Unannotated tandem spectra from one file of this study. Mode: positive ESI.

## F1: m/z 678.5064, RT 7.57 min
184.0734 100
678.5015 66
86.0964 7
124.9999 3

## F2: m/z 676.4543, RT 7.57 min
676.4545 100

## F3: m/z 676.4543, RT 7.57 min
184.0735 100
676.4548 78

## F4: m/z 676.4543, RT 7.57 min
184.0734 100
676.4553 75

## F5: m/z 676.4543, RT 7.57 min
184.0735 100
676.4554 80

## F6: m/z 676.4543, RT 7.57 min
184.0734 100
676.4545 82

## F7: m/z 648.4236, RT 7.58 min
648.4234 100

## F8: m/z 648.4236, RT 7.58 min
184.0736 100
648.4236 84

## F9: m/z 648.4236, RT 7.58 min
184.0734 100
648.4229 79

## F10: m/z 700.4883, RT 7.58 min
700.4883 100

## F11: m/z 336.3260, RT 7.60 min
336.3263 100
319.2996 37

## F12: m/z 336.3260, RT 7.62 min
336.3263 100
319.2995 39

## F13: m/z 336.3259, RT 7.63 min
336.3262 100
319.2995 39

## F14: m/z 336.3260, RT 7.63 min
336.3263 100
319.2996 37

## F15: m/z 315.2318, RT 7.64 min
315.2318 100

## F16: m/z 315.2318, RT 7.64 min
315.2321 100
69.0700 15

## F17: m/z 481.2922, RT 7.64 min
481.2920 100
355.2246 34

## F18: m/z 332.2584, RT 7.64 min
332.2582 100
315.2318 60

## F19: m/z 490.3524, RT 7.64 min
490.3525 100

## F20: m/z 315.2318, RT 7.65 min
315.2322 100
69.0700 54

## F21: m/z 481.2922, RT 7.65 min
481.2924 100
355.2245 75

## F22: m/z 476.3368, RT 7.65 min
315.2320 100

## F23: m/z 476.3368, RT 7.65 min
315.2320 100

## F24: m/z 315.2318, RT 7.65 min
315.2321 100
69.0699 48

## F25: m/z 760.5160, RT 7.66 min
760.5169 100

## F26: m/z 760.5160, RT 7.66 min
184.0734 100
185.0768 7
86.0964 7
575.5020 6
124.9999 3
186.0777 2

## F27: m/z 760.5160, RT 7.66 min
184.0734 100
575.5033 9
185.0768 8
86.0964 6
124.9998 3
186.0777 3

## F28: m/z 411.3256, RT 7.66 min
411.3255 100
393.3155 23

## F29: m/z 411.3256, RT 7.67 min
411.3256 100

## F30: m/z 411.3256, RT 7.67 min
69.0699 100
411.3256 60

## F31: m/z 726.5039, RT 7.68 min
726.5038 100

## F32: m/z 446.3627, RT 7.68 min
446.3627 100

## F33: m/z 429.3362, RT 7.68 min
429.3362 100

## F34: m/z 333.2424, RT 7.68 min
315.2319 100
333.2412 30

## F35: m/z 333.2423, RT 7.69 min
315.2319 100
333.2410 31

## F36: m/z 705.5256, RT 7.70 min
704.5223 100
705.5255 44

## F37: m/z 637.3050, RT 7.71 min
637.3051 100

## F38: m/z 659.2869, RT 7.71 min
659.2869 100

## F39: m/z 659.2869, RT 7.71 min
659.2872 100
73.2547 5

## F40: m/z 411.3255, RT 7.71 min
411.3256 100
69.0699 32

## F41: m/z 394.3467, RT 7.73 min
394.3466 100

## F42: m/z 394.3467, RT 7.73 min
394.3471 100
172.1122 22

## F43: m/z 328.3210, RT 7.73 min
328.3210 100
62.0601 75

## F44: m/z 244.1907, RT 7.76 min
244.1908 100
209.1536 70

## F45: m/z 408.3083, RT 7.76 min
81.0185 100
250.1779 99
221.1751 42
94.0263 37
266.1728 31

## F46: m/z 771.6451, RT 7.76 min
81.0699 100
95.0856 92
173.1328 35
107.0856 34
93.0699 33
109.1013 29

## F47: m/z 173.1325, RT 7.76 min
173.1325 100

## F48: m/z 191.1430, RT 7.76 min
191.1430 100

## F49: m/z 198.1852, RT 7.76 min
198.1852 100

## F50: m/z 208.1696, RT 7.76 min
208.1696 100

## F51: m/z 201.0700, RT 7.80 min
201.0702 100

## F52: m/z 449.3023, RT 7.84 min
449.3023 100

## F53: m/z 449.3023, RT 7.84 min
449.3026 100

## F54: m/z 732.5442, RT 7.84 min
730.5381 100
732.5441 12

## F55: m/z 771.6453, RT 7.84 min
228.1958 100
81.0700 78
95.0855 75
244.1909 65

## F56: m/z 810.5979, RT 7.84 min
810.5970 100
751.5240 18
146.9819 13
627.5321 9
86.0964 6
90.0675 5

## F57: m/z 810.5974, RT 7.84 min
810.5980 100
751.5245 59
86.0964 30
627.5323 30
146.9819 27

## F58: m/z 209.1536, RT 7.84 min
209.1536 100

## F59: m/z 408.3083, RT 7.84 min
81.0186 100
250.1780 73

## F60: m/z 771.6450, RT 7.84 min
95.0856 100
81.0700 83
184.0736 38
